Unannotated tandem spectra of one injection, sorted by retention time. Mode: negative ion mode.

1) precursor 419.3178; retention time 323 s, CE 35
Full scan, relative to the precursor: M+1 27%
89.024 100
124.158 32
148.956 49
202.189 34
357.281 52

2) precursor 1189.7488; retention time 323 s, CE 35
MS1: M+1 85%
145.120 22
161.008 32
162.964 24
205.146 28
221.154 70
223.781 26
273.148 28
827.663 36
967.592 59
1189.749 100

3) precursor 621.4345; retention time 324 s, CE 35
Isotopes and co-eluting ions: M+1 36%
81.919 13
102.449 12
107.683 16
125.606 16
147.277 14
147.295 23
147.304 29
147.315 60
147.324 23
147.333 17
147.341 17
173.408 100
207.811 13
222.055 13
231.532 16
443.600 13

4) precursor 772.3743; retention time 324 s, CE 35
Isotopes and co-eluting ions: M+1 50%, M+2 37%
93.928 16
100.933 42
115.920 49
130.861 21
146.084 20
158.975 95
185.175 23
281.027 24
346.308 26
362.796 28
413.067 31
444.871 30
462.284 82
594.382 100
621.337 30
726.475 55

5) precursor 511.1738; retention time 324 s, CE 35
102.956 51
124.919 18
238.930 27
260.881 16
268.775 17
306.918 23
315.061 36
333.072 100
465.169 91

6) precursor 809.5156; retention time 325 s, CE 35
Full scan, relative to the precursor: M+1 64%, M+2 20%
91.048 8
101.975 7
139.993 11
242.790 15
254.148 14
255.232 45
266.703 15
313.838 17
320.332 17
439.866 14
633.615 17
794.680 16
809.516 100

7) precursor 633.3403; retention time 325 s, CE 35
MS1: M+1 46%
85.871 93
105.897 87
114.890 85
157.011 89
205.884 97
229.864 90
260.307 92
269.729 79
345.737 100

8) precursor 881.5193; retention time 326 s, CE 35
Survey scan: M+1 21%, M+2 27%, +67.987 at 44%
112.985 100
145.016 48
151.971 58
179.948 70
192.775 60
284.917 63
599.715 76
712.341 74

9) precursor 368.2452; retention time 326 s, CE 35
61.060 16
166.151 16
169.927 18
199.044 34
224.076 66
268.066 41
296.097 77
306.750 23
324.092 100

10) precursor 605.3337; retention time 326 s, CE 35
96.880 13
100.933 100
112.985 15
115.920 52
158.975 56
192.830 14
406.017 16
408.170 15
423.394 14

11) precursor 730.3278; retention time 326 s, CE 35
88.091 14
100.933 30
115.921 28
158.976 35
257.965 15
278.133 16
342.305 14
375.240 16
462.289 100
502.169 16
552.339 98
594.386 70
606.190 16
684.436 100

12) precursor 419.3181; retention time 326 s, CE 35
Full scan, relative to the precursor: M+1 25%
89.024 100
126.162 21
357.282 35
380.274 27

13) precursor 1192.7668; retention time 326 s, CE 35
111.104 25
169.144 32
183.927 31
229.096 33
339.223 35
358.349 36
606.852 42
916.596 100

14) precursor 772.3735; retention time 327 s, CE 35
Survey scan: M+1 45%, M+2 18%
86.877 23
88.996 29
100.933 91
115.920 57
158.975 60
334.225 49
421.738 49
463.290 70
551.165 51
595.384 100
664.815 71

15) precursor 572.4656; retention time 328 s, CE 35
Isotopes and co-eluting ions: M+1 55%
76.062 11
77.991 10
155.170 12
164.071 55
182.876 13
325.136 12
445.513 13
526.335 24
572.467 100

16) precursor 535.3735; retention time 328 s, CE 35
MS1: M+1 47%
89.024 100
100.933 36
233.058 32
237.738 26

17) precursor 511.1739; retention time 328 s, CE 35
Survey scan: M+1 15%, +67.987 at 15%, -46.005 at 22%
85.039 22
102.956 60
112.985 35
122.844 19
134.921 22
238.930 36
263.863 26
302.837 22
306.857 24
306.918 25
315.060 36
333.072 94
465.168 100

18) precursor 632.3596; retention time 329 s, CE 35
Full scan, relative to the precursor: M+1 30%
100.933 100
115.920 24
143.944 23
158.975 79
172.852 24
177.998 21
230.170 27
293.827 23
390.716 25
514.916 29

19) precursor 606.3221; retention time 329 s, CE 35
100.933 100
101.933 47
115.920 44
123.921 37
129.975 46
133.132 38
155.197 42
158.975 81
188.932 40
207.160 44
287.692 36
323.766 38
391.288 46
391.654 43
398.824 39
468.756 40
481.344 39
500.446 40
559.365 40
563.037 37

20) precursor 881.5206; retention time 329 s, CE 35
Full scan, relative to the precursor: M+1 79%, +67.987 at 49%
109.066 35
112.985 100
169.813 52
171.099 48
276.869 59
311.803 58
388.265 58
405.322 72
522.282 72
685.525 74
871.824 74

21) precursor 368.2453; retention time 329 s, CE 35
105.022 17
105.907 16
119.143 18
149.940 18
169.877 19
183.049 20
185.202 17
187.206 17
199.044 29
224.076 69
260.850 18
296.097 63
324.092 100
330.033 17

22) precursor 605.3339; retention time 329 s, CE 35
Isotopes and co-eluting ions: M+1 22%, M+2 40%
87.910 18
100.933 80
115.920 39
134.065 13
158.975 100
168.120 13
279.995 15
313.051 14
427.144 16
490.335 17
543.396 15

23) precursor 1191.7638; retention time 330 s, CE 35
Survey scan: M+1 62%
113.046 14
173.010 19
221.153 25
245.180 20
266.881 20
295.811 21
509.051 20
915.592 100
969.601 52

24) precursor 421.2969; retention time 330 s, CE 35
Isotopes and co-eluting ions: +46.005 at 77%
88.970 29
89.024 100
148.956 49
185.170 27
216.943 44
357.281 54
368.105 27

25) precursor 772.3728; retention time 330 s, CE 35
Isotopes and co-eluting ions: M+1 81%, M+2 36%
89.967 13
100.933 72
111.117 18
115.920 36
118.876 24
158.974 73
173.044 23
232.202 27
299.042 28
338.354 30
415.298 28
437.887 28
447.822 30
462.285 100
466.740 27
502.762 34
587.610 33
592.231 27
594.381 86
726.476 77

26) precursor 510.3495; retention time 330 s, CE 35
78.027 77
81.045 76
82.922 86
112.052 81
158.053 81
216.066 100
422.955 86
428.367 100
474.850 84

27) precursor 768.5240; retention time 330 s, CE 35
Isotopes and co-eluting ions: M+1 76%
92.909 10
94.074 13
100.868 12
246.760 22
261.903 27
278.271 24
571.759 23
722.518 100

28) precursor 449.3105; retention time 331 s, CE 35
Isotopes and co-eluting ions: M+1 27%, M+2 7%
98.003 71
100.904 74
185.022 73
186.011 78
275.119 77
410.247 100
428.039 78

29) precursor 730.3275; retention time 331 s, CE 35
88.993 10
100.934 31
115.921 22
135.878 9
158.976 36
276.171 11
462.289 63
547.758 12
552.339 67
594.385 46
684.436 100

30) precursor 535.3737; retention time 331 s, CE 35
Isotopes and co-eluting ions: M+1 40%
75.991 31
89.024 100
158.975 37
182.236 32
184.015 31
186.814 27
296.787 34
339.111 30
360.380 31

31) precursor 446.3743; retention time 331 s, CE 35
68.995 9
77.032 9
89.019 8
112.985 28
163.076 10
167.090 8
174.955 22
199.919 7
400.378 10
446.375 100

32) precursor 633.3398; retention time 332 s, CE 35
86.968 59
100.933 100
102.122 65
115.920 81
193.249 63
195.969 61
234.866 66
439.493 69
444.712 74
455.119 67
492.454 64
583.364 69

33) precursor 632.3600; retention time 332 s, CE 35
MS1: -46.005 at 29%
97.982 54
100.134 59
100.933 100
131.038 52
158.974 93
185.793 52
211.210 62
218.006 57
277.875 53
624.036 60
626.987 56

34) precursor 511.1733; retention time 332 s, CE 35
97.864 27
102.956 87
112.985 33
202.022 25
306.918 43
321.018 27
333.072 100
437.066 26
465.169 77

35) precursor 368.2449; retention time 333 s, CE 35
72.041 16
75.038 15
80.971 18
103.056 16
139.907 16
152.097 17
156.998 17
199.045 30
224.076 62
224.095 22
227.755 17
258.188 17
268.065 15
276.775 18
296.097 55
303.018 17
320.048 17
324.092 100

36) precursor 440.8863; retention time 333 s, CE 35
98.959 23
146.960 37
174.955 100
304.912 94
337.910 22

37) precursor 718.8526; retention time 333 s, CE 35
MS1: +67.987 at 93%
88.072 31
114.994 34
138.872 34
160.107 28
160.142 29
174.957 100
186.113 30
242.943 43
258.010 27
301.186 32
378.920 36
394.673 35
514.833 38
577.173 33
599.728 35

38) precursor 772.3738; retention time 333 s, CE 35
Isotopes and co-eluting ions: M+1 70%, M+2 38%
100.933 47
115.920 24
116.068 12
158.975 62
226.260 17
313.102 19
382.381 18
462.285 65
472.941 20
491.055 19
525.760 22
571.035 19
594.381 100
611.485 20
634.839 18
673.108 22
726.477 60

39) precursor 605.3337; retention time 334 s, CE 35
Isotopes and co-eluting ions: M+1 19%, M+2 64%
80.936 15
100.933 100
112.985 22
115.920 51
130.969 19
158.975 69
397.325 19
589.623 16

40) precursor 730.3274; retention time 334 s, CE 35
87.123 17
100.934 37
112.102 19
158.975 41
233.001 17
305.832 19
354.677 20
392.340 17
462.288 100
552.339 75
594.386 66
684.435 73

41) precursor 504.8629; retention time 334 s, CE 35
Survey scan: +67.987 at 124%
127.109 43
149.082 38
156.871 40
164.927 100
173.800 41
174.955 96
220.045 44
232.914 57
234.017 37
252.923 46
257.136 45
330.701 41
346.333 44
372.269 38
400.974 39

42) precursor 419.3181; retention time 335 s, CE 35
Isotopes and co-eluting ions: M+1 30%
64.950 16
72.075 15
89.024 100
95.882 17
148.956 30
213.085 20
263.152 15
319.007 17
326.309 20
357.282 24
374.019 17
375.273 21
400.708 19

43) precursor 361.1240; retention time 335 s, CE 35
61.019 8
61.988 100
95.020 7
110.031 8
123.922 8
220.208 8
356.108 8

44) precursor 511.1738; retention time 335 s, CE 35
72.948 19
84.073 16
102.956 55
134.852 17
168.201 21
180.140 17
228.015 21
238.930 40
306.918 28
315.062 35
333.072 100
431.484 18
445.115 18
465.168 66

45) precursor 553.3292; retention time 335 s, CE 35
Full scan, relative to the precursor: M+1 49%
131.883 35
158.974 100
272.303 40
309.321 38
337.289 48
360.913 35
379.239 39
470.556 39
497.147 43

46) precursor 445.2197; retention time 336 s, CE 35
68.995 28
92.955 5
104.953 8
112.985 100
192.779 5
408.924 6

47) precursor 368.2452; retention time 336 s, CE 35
68.101 19
94.979 22
144.097 22
148.922 27
186.183 25
199.044 41
218.968 28
224.076 93
249.292 23
268.066 34
296.097 90
298.861 23
324.092 100
357.017 24

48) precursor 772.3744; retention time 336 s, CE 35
100.061 12
100.933 49
102.954 15
108.071 16
114.097 20
115.920 36
143.961 18
158.974 56
462.285 63
482.240 24
516.720 23
594.383 100
726.482 86

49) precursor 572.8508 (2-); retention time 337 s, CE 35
112.619 6
118.569 6
126.251 7
141.494 7
164.926 15
173.406 100
174.955 16
175.107 9
187.353 11
193.438 9
232.914 11
256.918 9
300.901 11
354.642 10
368.888 13
417.548 11
526.336 21
538.039 12
589.707 11
642.378 10
642.752 10
709.622 13
756.826 10

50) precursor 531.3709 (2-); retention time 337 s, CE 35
103.524 10
104.821 12
107.626 13
107.646 11
116.442 12
131.878 13
135.509 12
173.402 100
173.412 59
179.467 17
193.675 16
206.668 16
217.312 15
224.187 17
247.234 16
249.183 19
251.275 17
335.729 19
353.809 19
416.062 17
447.739 21
487.373 20
508.421 17
829.144 23

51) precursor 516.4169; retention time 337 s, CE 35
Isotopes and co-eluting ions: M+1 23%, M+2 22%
81.000 52
117.960 49
168.050 46
174.955 100
175.958 64
203.075 59
259.148 48
338.349 50
498.500 51

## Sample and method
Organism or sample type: Homo sapiens
Mass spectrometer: Obitrap ID-X Tribrid
Sample: decomposition stage: Skeletonised; method: HILIC, negative ESI, metabolomics; material: tibial bone; time: 790 days post-mortem; clinical group: deceased body donor
Dataset: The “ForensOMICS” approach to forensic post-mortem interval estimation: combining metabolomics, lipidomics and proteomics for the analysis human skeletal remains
